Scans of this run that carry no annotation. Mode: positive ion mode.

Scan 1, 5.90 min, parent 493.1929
|MZ|Abundance|
|:-:|:-:|
|105.073|4|
|127.035|4|
|136.080|3|
|157.116|4|
|167.068|4|
|172.018|4|
|187.152|4|
|213.148|3|
|216.110|4|
|217.045|13|
|219.056|4|
|273.222|3|
|276.231|4|
|277.099|3|
|297.213|3|
|305.258|3|
|325.665|4|
|339.152|5|
|355.783|4|
|379.309|4|
|380.257|5|
|409.241|7|
|427.278|4|
|444.279|4|
|449.259|9|
|450.263|8|
|453.254|5|
|454.293|4|
|456.284|4|
|468.300|4|
|471.263|4|
|472.304|4|
|473.285|6|
|474.235|3|
|478.291|4|
|491.275|100|

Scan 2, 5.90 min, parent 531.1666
|MZ|Abundance|
|:-:|:-:|
|139.039|5|
|171.122|5|
|172.012|14|
|173.024|6|
|175.089|5|
|175.165|5|
|199.061|5|
|209.057|5|
|217.045|15|
|235.059|5|
|261.003|5|
|266.146|5|
|269.128|5|
|269.160|5|
|326.168|5|
|333.177|6|
|371.207|5|
|413.271|5|
|419.272|5|
|436.230|5|
|444.220|5|
|445.240|6|
|449.335|5|
|463.293|5|
|463.783|5|
|464.283|10|
|464.773|11|
|465.780|5|
|469.301|6|
|471.120|5|
|486.287|6|
|491.274|100|
|492.278|26|
|493.286|12|
|510.281|5|
|529.358|10|

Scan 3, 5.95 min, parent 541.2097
|MZ|Abundance|
|:-:|:-:|
|146.050|6|
|197.065|8|
|198.097|6|
|207.032|6|
|210.054|6|
|215.143|6|
|218.061|7|
|235.056|23|
|273.221|7|
|297.092|6|
|325.191|6|
|379.922|7|
|381.200|6|
|395.217|11|
|451.288|9|
|458.935|9|
|462.293|14|
|463.266|7|
|465.294|69|
|466.299|32|
|467.296|10|
|497.313|10|
|497.351|7|
|498.320|8|
|500.292|7|
|500.808|13|
|501.241|6|
|501.914|9|
|502.601|7|
|509.284|100|
|510.287|35|
|511.298|8|
|522.297|6|
|523.311|10|
|525.316|7|
|539.253|9|

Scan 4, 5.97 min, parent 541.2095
|MZ|Abundance|
|:-:|:-:|
|173.086|7|
|174.103|6|
|188.056|7|
|205.990|7|
|218.109|7|
|223.024|12|
|235.054|36|
|236.064|6|
|252.238|6|
|273.221|7|
|305.172|7|
|316.131|10|
|316.170|9|
|395.214|25|
|396.225|10|
|405.301|9|
|440.170|6|
|465.293|75|
|466.307|29|
|467.306|6|
|481.284|13|
|492.261|7|
|495.241|7|
|497.326|7|
|498.324|9|
|500.295|12|
|500.787|8|
|505.272|9|
|509.285|100|
|510.289|50|
|511.293|12|
|515.245|8|
|517.339|7|
|522.788|9|
|539.247|11|
|539.297|13|

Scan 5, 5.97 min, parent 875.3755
|MZ|Abundance|
|:-:|:-:|
|173.019|2|
|427.282|6|
|428.285|5|
|447.250|22|
|448.253|7|
|449.266|100|
|450.268|29|
|451.270|6|
|467.276|32|
|468.278|9|

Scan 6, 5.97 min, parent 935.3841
|MZ|Abundance|
|:-:|:-:|
|447.249|18|
|448.253|7|
|465.297|26|
|466.300|10|
|509.287|100|
|510.290|28|
|511.291|5|

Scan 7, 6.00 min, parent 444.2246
|MZ|Abundance|
|:-:|:-:|
|109.102|40|
|111.117|18|
|137.059|17|
|145.068|20|
|145.099|17|
|150.139|17|
|153.053|48|
|154.058|22|
|165.137|28|
|168.034|19|
|173.020|100|
|174.023|27|
|175.033|18|
|177.090|18|
|177.156|24|
|178.132|20|
|181.127|18|
|187.076|19|
|191.068|18|
|201.170|17|
|217.190|17|
|249.111|33|
|274.225|22|
|275.239|48|
|297.211|18|
|311.109|18|
|337.261|21|
|409.270|33|
|413.267|27|
|423.282|20|
|425.312|19|
|426.268|24|
|427.279|85|
|428.283|45|
|429.263|17|
|441.254|20|

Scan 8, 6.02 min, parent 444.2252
|MZ|Abundance|
|:-:|:-:|
|121.104|11|
|135.121|12|
|151.076|26|
|153.056|10|
|157.063|12|
|165.124|9|
|173.020|100|
|174.026|10|
|175.115|10|
|177.159|12|
|187.175|9|
|191.073|11|
|191.103|20|
|192.110|9|
|221.114|10|
|255.219|10|
|259.171|12|
|271.143|9|
|273.215|9|
|276.234|12|
|293.236|10|
|297.219|9|
|313.190|9|
|328.710|9|
|339.182|9|
|365.254|9|
|387.248|9|
|403.176|10|
|408.262|9|
|409.273|26|
|425.270|14|
|426.284|9|
|427.281|27|
|441.275|9|
|442.262|9|
|442.310|10|

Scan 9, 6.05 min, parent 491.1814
|MZ|Abundance|
|:-:|:-:|
|109.102|2|
|150.071|2|
|153.051|4|
|173.020|6|
|174.018|4|
|176.046|2|
|217.044|3|
|270.193|3|
|273.220|6|
|297.215|2|
|311.137|2|
|351.222|2|
|378.252|3|
|406.244|2|
|424.269|2|
|425.261|3|
|426.274|5|
|427.273|4|
|443.277|3|
|447.251|40|
|448.253|21|
|449.264|100|
|450.268|35|
|451.265|7|
|451.310|2|
|452.287|3|
|462.010|2|
|466.271|4|
|467.275|35|
|468.277|11|
|469.284|3|
|470.294|5|
|489.296|4|

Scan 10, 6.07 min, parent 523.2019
|MZ|Abundance|
|:-:|:-:|
|101.010|22|
|173.135|22|
|177.127|19|
|187.140|18|
|216.180|25|
|222.076|19|
|227.096|17|
|229.120|17|
|272.215|18|
|273.214|17|
|274.211|21|
|329.143|18|
|335.200|17|
|340.161|18|
|355.156|21|
|356.256|19|
|359.244|22|
|378.249|31|
|427.282|71|
|428.286|37|
|438.269|18|
|447.248|55|
|448.252|24|
|451.197|18|
|461.261|27|
|463.216|17|
|463.279|28|
|470.293|47|
|479.309|100|
|480.318|47|
|481.309|30|
|484.228|17|
|489.980|21|
|503.323|23|
|515.242|21|
|521.243|21|

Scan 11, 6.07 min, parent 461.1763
|MZ|Abundance|
|:-:|:-:|
|107.081|21|
|125.020|23|
|131.090|26|
|151.069|23|
|159.116|22|
|161.127|20|
|167.065|26|
|174.061|23|
|185.001|23|
|187.035|100|
|188.044|24|
|190.086|22|
|194.989|28|
|205.191|27|
|207.111|24|
|215.177|26|
|225.108|23|
|251.048|34|
|274.231|28|
|277.071|22|
|282.186|21|
|315.224|20|
|323.163|32|
|335.203|21|
|349.190|20|
|350.693|27|
|366.171|20|
|373.226|28|
|378.248|20|
|407.226|22|
|407.258|21|
|409.184|22|
|409.264|20|
|427.185|21|
|431.207|48|
|447.256|43|

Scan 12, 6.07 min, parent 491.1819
|MZ|Abundance|
|:-:|:-:|
|133.066|3|
|169.030|3|
|172.012|3|
|173.018|6|
|175.157|3|
|181.057|3|
|183.068|4|
|191.174|3|
|198.074|3|
|199.025|3|
|217.044|5|
|237.165|3|
|245.115|3|
|263.161|3|
|272.211|3|
|317.147|3|
|377.240|3|
|378.251|8|
|426.279|7|
|427.279|7|
|429.280|4|
|447.248|35|
|448.253|23|
|449.265|100|
|450.267|30|
|451.270|8|
|452.285|7|
|453.273|4|
|454.313|3|
|467.273|54|
|468.280|20|
|469.273|7|
|470.291|5|
|470.335|3|
|477.277|3|
|489.342|3|

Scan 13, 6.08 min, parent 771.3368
|MZ|Abundance|
|:-:|:-:|
|187.025|42|
|261.138|41|
|262.081|51|
|269.213|47|
|271.132|48|
|284.910|57|
|290.180|67|
|299.108|42|
|308.140|47|
|327.128|44|
|331.123|51|
|331.219|44|
|333.133|44|
|334.242|56|
|335.181|74|
|335.221|45|
|343.217|49|
|345.239|49|
|347.158|41|
|348.275|49|
|377.188|48|
|395.257|50|
|396.179|67|
|428.279|44|
|445.236|50|
|461.255|100|
|462.273|35|
|471.246|43|
|507.304|62|
|563.232|48|
|589.359|43|
|667.875|48|
|697.449|45|
|750.192|60|
|767.590|42|
|769.457|52|

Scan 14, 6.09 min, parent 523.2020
|MZ|Abundance|
|:-:|:-:|
|137.031|7|
|165.124|5|
|187.033|7|
|188.037|8|
|190.091|5|
|217.046|5|
|249.075|13|
|253.054|5|
|258.243|5|
|271.201|5|
|297.225|5|
|313.201|5|
|324.069|5|
|360.259|6|
|362.116|7|
|420.731|6|
|426.269|5|
|427.284|6|
|428.295|5|
|447.250|11|
|448.252|10|
|451.268|6|
|461.262|57|
|461.320|7|
|462.264|37|
|464.272|5|
|470.293|5|
|479.310|100|
|480.317|42|
|482.176|6|
|488.312|6|
|491.285|5|
|497.274|5|
|504.837|6|
|513.230|7|
|521.319|24|

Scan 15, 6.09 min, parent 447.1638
|MZ|Abundance|
|:-:|:-:|
|125.093|27|
|147.114|34|
|163.143|28|
|164.110|30|
|165.088|28|
|170.044|37|
|173.020|59|
|174.025|35|
|176.016|32|
|177.156|28|
|189.014|42|
|205.054|32|
|205.191|35|
|219.139|30|
|232.139|39|
|247.057|41|
|257.227|34|
|275.237|34|
|286.093|30|
|314.184|49|
|324.208|37|
|335.239|32|
|337.052|34|
|371.170|48|
|381.194|35|
|385.269|36|
|393.207|47|
|409.275|28|
|416.282|28|
|425.175|28|
|426.259|29|
|427.262|28|
|429.292|32|
|430.302|35|
|445.242|100|
|445.303|34|

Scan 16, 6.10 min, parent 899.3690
|MZ|Abundance|
|:-:|:-:|
|187.034|12|
|188.040|2|
|461.264|100|
|462.267|34|
|463.270|11|
|464.216|4|
|464.277|3|
|465.260|3|
|465.295|4|
|466.266|2|
|479.277|2|
|895.536|2|

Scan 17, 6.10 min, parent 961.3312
|MZ|Abundance|
|:-:|:-:|
|139.036|6|
|161.134|5|
|169.047|11|
|217.157|5|
|231.028|6|
|256.219|6|
|257.223|9|
|273.221|8|
|274.229|12|
|391.177|4|
|423.247|12|
|424.252|7|
|425.259|4|
|441.262|53|
|442.263|22|
|443.268|9|
|459.271|79|
|460.276|22|
|461.265|39|
|462.267|20|
|463.254|4|
|463.284|5|
|464.238|4|
|479.307|6|
|480.318|6|
|485.226|8|
|488.227|5|
|503.245|91|
|504.246|33|
|505.250|6|
|521.310|8|
|522.322|4|
|523.303|100|
|524.304|38|
|525.311|12|
|526.311|5|

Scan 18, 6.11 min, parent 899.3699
|MZ|Abundance|
|:-:|:-:|
|187.035|12|
|461.265|100|
|462.267|30|
|463.276|9|
|464.286|3|
|465.261|3|
|465.294|3|
|479.278|3|

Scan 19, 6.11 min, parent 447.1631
|MZ|Abundance|
|:-:|:-:|
|102.092|56|
|120.986|47|
|121.102|50|
|133.098|56|
|153.015|59|
|153.042|43|
|159.110|44|
|165.019|51|
|173.019|88|
|185.093|41|
|201.082|44|
|216.110|51|
|217.117|50|
|225.022|59|
|231.052|42|
|244.916|42|
|339.193|45|
|351.133|51|
|359.256|64|
|401.289|45|
|421.217|62|
|426.276|80|
|428.275|41|
|442.281|41|
|444.248|100|
|445.232|30|
|445.304|36|

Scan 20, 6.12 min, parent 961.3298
|MZ|Abundance|
|:-:|:-:|
|135.079|9|
|167.030|9|
|169.050|9|
|173.130|7|
|185.042|7|
|185.129|7|
|213.163|7|
|229.015|10|
|231.026|6|
|255.206|7|
|257.227|15|
|273.221|21|
|274.219|8|
|276.238|9|
|285.223|7|
|423.252|19|
|441.263|88|
|442.265|24|
|443.271|8|
|459.272|92|
|460.277|31|
|461.265|68|
|462.269|19|
|479.313|6|
|480.320|9|
|485.231|13|
|486.240|10|
|503.245|100|
|504.250|28|
|505.247|14|
|506.258|7|
|521.318|20|
|523.302|88|
|524.308|29|
|525.310|14|
|526.324|8|

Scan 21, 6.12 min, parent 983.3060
|MZ|Abundance|
|:-:|:-:|
|155.067|13|
|207.028|10|
|355.243|12|
|365.207|10|
|373.232|15|
|447.241|12|
|461.265|20|
|463.246|52|
|479.233|16|
|481.260|10|
|483.309|26|
|509.332|11|
|524.341|13|
|525.231|48|
|526.226|14|
|527.223|10|
|541.311|40|
|542.313|28|
|543.314|22|
|544.243|11|
|545.221|12|
|545.279|14|
|559.266|10|
|614.257|10|
|624.274|12|
|646.272|10|
|724.416|10|
|886.489|26|
|887.505|22|
|912.496|13|
|939.496|14|
|965.479|100|
|966.480|60|
|967.478|33|
|968.485|13|
|979.459|10|

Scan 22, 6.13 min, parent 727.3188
|MZ|Abundance|
|:-:|:-:|
|173.031|65|
|187.034|65|
|188.080|55|
|216.180|52|
|243.135|43|
|267.027|48|
|273.223|69|
|287.125|75|
|291.152|85|
|292.191|57|
|303.138|46|
|306.996|49|
|336.125|46|
|406.251|47|
|410.284|52|
|442.842|43|
|455.289|45|
|461.267|100|
|462.356|41|
|482.220|46|
|484.311|45|
|492.777|49|
|499.245|55|
|503.254|58|
|504.248|41|
|510.231|44|
|513.282|54|
|521.243|43|
|565.274|45|
|613.370|49|
|625.194|42|
|683.386|47|
|687.924|48|
|703.211|60|
|710.400|47|
|723.512|60|

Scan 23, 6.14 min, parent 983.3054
|MZ|Abundance|
|:-:|:-:|
|155.030|27|
|196.010|29|
|365.218|27|
|379.267|27|
|384.251|28|
|447.255|34|
|452.259|28|
|456.356|27|
|461.259|38|
|463.242|76|
|464.243|46|
|481.259|42|
|481.296|57|
|482.263|32|
|493.286|35|
|525.223|46|
|525.395|30|
|539.273|28|
|541.306|100|
|544.234|36|
|547.063|32|
|547.233|34|
|547.324|35|
|550.279|30|
|555.763|30|
|561.289|30|
|627.810|35|
|756.452|31|
|854.383|28|
|886.499|55|
|887.509|34|
|939.494|44|
|965.473|77|
|965.575|32|
|966.483|63|
|968.485|38|

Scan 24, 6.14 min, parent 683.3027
|MZ|Abundance|
|:-:|:-:|
|175.144|79|
|191.069|79|
|198.114|71|
|202.114|76|
|215.087|66|
|233.996|79|
|239.128|64|
|243.080|72|
|248.163|100|
|257.221|86|
|259.941|76|
|322.163|72|
|329.165|66|
|363.178|66|
|371.158|64|
|376.243|69|
|390.124|64|
|412.299|64|
|425.295|71|
|429.079|60|
|449.251|64|
|456.513|66|
|461.259|95|
|461.736|76|
|462.277|78|
|465.266|74|
|479.215|69|
|496.978|83|
|511.306|69|
|636.254|74|
|642.336|62|
|654.471|78|
|655.963|64|
|677.423|72|
|680.459|62|
|681.505|83|

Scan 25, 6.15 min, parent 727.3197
|MZ|Abundance|
|:-:|:-:|
|135.008|58|
|149.093|72|
|165.124|59|
|173.021|61|
|233.144|51|
|239.993|51|
|247.198|52|
|257.228|55|
|264.931|77|
|287.128|54|
|289.141|77|
|289.177|45|
|291.233|58|
|292.198|55|
|299.157|80|
|301.142|100|
|302.148|51|
|315.685|72|
|367.140|52|
|447.245|49|
|461.269|48|
|462.280|64|
|503.235|51|
|505.075|55|
|513.766|99|
|523.331|55|
|531.093|52|
|595.258|58|
|604.263|70|
|626.340|54|
|665.276|56|
|685.210|62|
|707.391|56|
|709.409|62|
|712.470|55|
|725.459|65|

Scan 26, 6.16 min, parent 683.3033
|MZ|Abundance|
|:-:|:-:|
|133.082|60|
|135.006|71|
|171.034|76|
|173.086|78|
|183.096|89|
|187.031|68|
|239.119|65|
|261.100|62|
|270.907|60|
|294.157|78|
|325.655|90|
|331.172|71|
|371.130|86|
|413.009|67|
|427.279|60|
|435.296|64|
|447.304|65|
|453.241|76|
|461.800|71|
|467.268|84|
|479.236|70|
|522.734|60|
|531.193|71|
|556.965|71|
|557.298|60|
|575.381|75|
|597.332|70|
|597.906|68|
|619.808|65|
|638.434|76|
|645.972|100|
|662.349|60|
|665.918|64|
|680.949|79|
|681.338|67|
|681.413|67|

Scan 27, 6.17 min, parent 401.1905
|MZ|Abundance|
|:-:|:-:|
|107.087|6|
|115.055|6|
|119.088|5|
|125.099|8|
|131.083|6|
|135.080|5|
|135.112|5|
|136.118|5|
|147.112|15|
|149.096|5|
|149.127|7|
|157.104|6|
|159.116|10|
|163.105|5|
|171.115|10|
|173.132|11|
|177.130|5|
|187.147|11|
|189.089|6|
|189.131|6|
|191.188|7|
|213.163|9|
|216.180|5|
|217.053|7|
|217.158|5|
|231.172|9|
|245.184|5|
|245.240|5|
|255.207|23|
|256.215|6|
|273.220|100|
|274.222|19|
|298.232|5|
|365.237|8|
|383.256|13|
|399.269|5|

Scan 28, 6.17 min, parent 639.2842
|MZ|Abundance|
|:-:|:-:|
|107.092|46|
|111.119|82|
|135.121|82|
|198.108|51|
|207.103|63|
|215.084|59|
|263.055|61|
|301.024|45|
|301.132|87|
|314.142|51|
|335.140|46|
|341.017|46|
|343.236|48|
|349.305|57|
|359.152|94|
|362.279|49|
|433.293|48|
|435.296|60|
|438.911|49|
|453.295|100|
|454.309|59|
|460.211|55|
|462.279|49|
|553.290|46|
|553.411|51|
|555.294|55|
|569.307|49|
|575.343|56|
|580.212|49|
|591.240|45|
|591.288|66|
|617.358|48|
|619.422|62|
|619.456|52|
|634.869|56|
|636.846|52|

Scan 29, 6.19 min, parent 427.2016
|MZ|Abundance|
|:-:|:-:|
|109.098|18|
|119.088|10|
|125.058|15|
|133.099|29|
|137.059|14|
|137.134|15|
|145.096|10|
|149.131|12|
|151.073|36|
|153.054|100|
|154.053|10|
|173.130|13|
|177.089|13|
|187.072|15|
|189.162|21|
|191.067|23|
|205.085|27|
|217.082|15|
|219.108|13|
|229.125|15|
|233.121|13|
|245.221|13|
|255.210|15|
|257.223|11|
|273.220|43|
|275.232|12|
|299.158|22|
|300.169|11|
|367.223|12|
|407.261|10|
|407.294|13|
|409.266|30|
|410.279|11|
|411.300|11|
|424.253|12|
|425.269|47|

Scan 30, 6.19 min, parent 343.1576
|MZ|Abundance|
|:-:|:-:|
|137.064|47|
|141.955|48|
|151.084|38|
|157.063|35|
|160.143|58|
|167.104|47|
|171.117|39|
|173.201|36|
|183.071|39|
|192.980|46|
|201.028|38|
|204.958|40|
|209.066|59|
|237.089|38|
|239.136|45|
|257.154|47|
|273.049|38|
|273.148|54|
|276.159|54|
|284.209|37|
|285.209|49|
|300.200|57|
|301.138|100|
|302.143|56|
|303.140|32|
|315.158|40|
|323.192|36|
|341.204|70|

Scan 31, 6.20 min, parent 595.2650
|MZ|Abundance|
|:-:|:-:|
|124.096|47|
|133.100|45|
|141.955|43|
|149.971|46|
|173.076|62|
|177.052|41|
|199.098|56|
|199.148|50|
|203.175|56|
|239.125|45|
|269.148|51|
|275.151|48|
|277.082|44|
|301.135|43|
|315.190|43|
|316.155|48|
|347.158|43|
|371.230|43|
|375.235|42|
|409.224|44|
|433.268|43|
|451.279|100|
|461.175|42|
|470.322|43|
|473.272|47|
|497.330|42|
|515.927|51|
|521.314|80|
|538.330|42|
|541.349|42|
|546.086|43|
|546.286|50|
|553.305|46|
|570.276|44|
|592.319|46|
|593.273|65|

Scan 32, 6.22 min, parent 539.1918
|MZ|Abundance|
|:-:|:-:|
|135.994|23|
|137.064|23|
|160.045|21|
|181.084|22|
|187.032|42|
|189.090|100|
|197.056|33|
|200.983|22|
|212.048|49|
|219.109|22|
|227.063|81|
|228.110|35|
|237.107|22|
|253.070|27|
|255.102|30|
|275.154|28|
|277.102|23|
|295.130|53|
|296.132|27|
|305.178|27|
|333.196|38|
|373.234|25|
|395.206|23|
|410.227|30|
|461.263|52|
|462.266|34|
|468.272|22|
|477.278|22|
|479.289|24|
|490.734|29|
|504.266|22|
|518.339|22|
|521.290|37|
|522.285|49|
|523.277|24|
|537.324|31|

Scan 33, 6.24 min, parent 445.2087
|MZ|Abundance|
|:-:|:-:|
|109.102|24|
|133.100|22|
|137.095|20|
|139.038|87|
|139.075|21|
|149.093|25|
|153.054|42|
|161.131|45|
|163.113|22|
|173.020|21|
|173.129|29|
|175.071|21|
|193.122|19|
|199.151|19|
|245.146|48|
|251.142|25|
|266.193|21|
|269.155|24|
|297.215|20|
|311.237|44|
|329.245|39|
|349.249|25|
|351.707|22|
|367.262|34|
|368.264|29|
|377.248|29|
|378.246|32|
|385.271|64|
|386.275|19|
|395.258|49|
|409.274|52|
|410.269|22|
|427.280|100|
|428.283|39|
|443.215|34|
|443.316|28|

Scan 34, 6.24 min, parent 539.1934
|MZ|Abundance|
|:-:|:-:|
|109.098|24|
|187.156|27|
|189.089|100|
|227.068|33|
|233.147|21|
|235.141|21|
|259.084|20|
|271.155|21|
|273.105|33|
|275.151|35|
|277.092|23|
|295.130|51|
|296.123|27|
|298.164|32|
|299.163|24|
|301.137|22|
|311.134|21|
|314.149|21|
|328.158|22|
|338.749|22|
|355.186|31|
|409.220|21|
|445.282|28|
|450.305|24|
|461.264|48|
|462.263|25|
|465.305|22|
|490.253|21|
|491.280|48|
|499.289|26|
|500.247|23|
|507.264|37|
|510.297|28|
|521.274|43|
|522.275|32|
|537.322|67|

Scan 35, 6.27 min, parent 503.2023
|MZ|Abundance|
|:-:|:-:|
|109.098|10|
|119.085|9|
|135.077|10|
|147.082|10|
|151.077|10|
|153.050|13|
|161.137|10|
|169.058|10|
|177.048|10|
|187.034|34|
|189.083|11|
|190.053|9|
|199.112|9|
|207.128|10|
|231.064|15|
|241.135|10|
|259.245|10|
|271.162|10|
|271.201|13|
|291.222|10|
|326.182|10|
|371.218|10|
|393.244|13|
|401.270|10|
|411.248|25|
|421.237|13|
|422.249|14|
|441.269|10|
|447.243|12|
|457.297|13|
|461.263|100|
|462.270|31|
|463.281|16|
|465.295|12|
|485.293|12|
|485.337|13|

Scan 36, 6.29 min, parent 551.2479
|MZ|Abundance|
|:-:|:-:|
|127.032|48|
|139.105|41|
|155.062|81|
|181.092|34|
|185.085|45|
|192.982|43|
|214.116|39|
|232.181|51|
|273.220|36|
|315.101|56|
|316.183|37|
|359.183|45|
|359.213|43|
|375.231|46|
|383.123|36|
|422.848|34|
|465.248|80|
|474.828|40|
|477.271|35|
|479.270|37|
|481.252|40|
|481.308|42|
|485.348|36|
|492.736|40|
|494.301|41|
|502.827|38|
|507.241|52|
|509.243|40|
|509.288|35|
|511.314|39|
|512.281|34|
|525.288|37|
|530.243|43|
|531.336|40|
|548.398|39|
|549.319|100|

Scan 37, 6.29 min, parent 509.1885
|MZ|Abundance|
|:-:|:-:|
|109.100|8|
|117.065|7|
|123.076|6|
|140.081|6|
|155.069|6|
|161.056|7|
|181.087|8|
|189.170|7|
|197.059|7|
|203.178|8|
|210.123|7|
|223.053|6|
|232.100|6|
|242.087|6|
|262.104|7|
|270.225|7|
|275.223|6|
|281.114|7|
|287.158|7|
|318.146|8|
|319.223|8|
|375.000|8|
|392.161|6|
|412.199|8|
|421.227|8|
|441.285|7|
|447.251|18|
|448.247|6|
|449.224|7|
|455.258|7|
|470.340|6|
|479.279|6|
|491.281|6|
|506.315|6|
|507.267|10|
|507.325|100|

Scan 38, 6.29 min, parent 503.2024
|MZ|Abundance|
|:-:|:-:|
|125.098|9|
|139.037|10|
|139.072|9|
|145.120|8|
|147.112|8|
|157.091|8|
|159.116|8|
|175.070|9|
|178.052|9|
|187.036|15|
|187.140|8|
|203.192|9|
|213.073|8|
|214.139|9|
|214.174|11|
|215.034|10|
|232.188|8|
|269.046|10|
|299.232|10|
|336.172|9|
|347.132|8|
|356.244|11|
|393.234|14|
|411.256|12|
|421.220|10|
|442.238|8|
|458.316|9|
|461.264|100|
|462.270|47|
|468.284|8|
|485.242|8|
|485.286|14|
|485.337|11|
|487.339|45|
|488.348|19|
|501.287|9|

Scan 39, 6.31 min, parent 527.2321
|MZ|Abundance|
|:-:|:-:|
|129.052|45|
|133.082|36|
|151.108|34|
|173.140|43|
|174.141|45|
|184.944|33|
|192.107|36|
|197.059|34|
|204.149|34|
|213.087|33|
|245.146|36|
|271.122|34|
|277.118|38|
|290.268|34|
|297.141|72|
|349.203|36|
|378.197|38|
|379.153|36|
|403.237|33|
|447.249|94|
|448.246|42|
|451.283|36|
|463.274|36|
|464.301|50|
|466.136|33|
|468.222|35|
|480.189|34|
|483.342|100|
|484.341|46|
|486.717|36|
|491.266|33|
|506.295|35|
|513.254|37|
|524.303|95|
|525.279|71|
|525.323|34|

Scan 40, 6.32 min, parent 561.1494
|MZ|Abundance|
|:-:|:-:|
|135.116|42|
|143.080|47|
|159.095|48|
|160.113|38|
|187.142|41|
|188.170|53|
|195.067|45|
|237.134|42|
|247.097|52|
|248.096|38|
|269.014|73|
|273.221|47|
|277.138|48|
|285.121|39|
|347.900|52|
|425.138|39|
|433.237|55|
|437.256|39|
|438.268|46|
|448.921|41|
|460.329|39|
|479.244|46|
|479.301|68|
|481.311|40|
|483.268|55|
|493.245|62|
|494.243|41|
|501.280|46|
|502.216|41|
|521.290|51|
|521.321|72|
|522.316|100|
|526.319|46|
|529.336|56|
|533.239|42|
|541.227|48|

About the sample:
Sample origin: Cyanobacteria
Mass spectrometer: maXis
Preparation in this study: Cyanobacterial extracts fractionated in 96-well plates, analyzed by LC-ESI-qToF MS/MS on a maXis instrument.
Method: LC-ESI-qToF MS/MS, maXis
Data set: Cyanobacteria
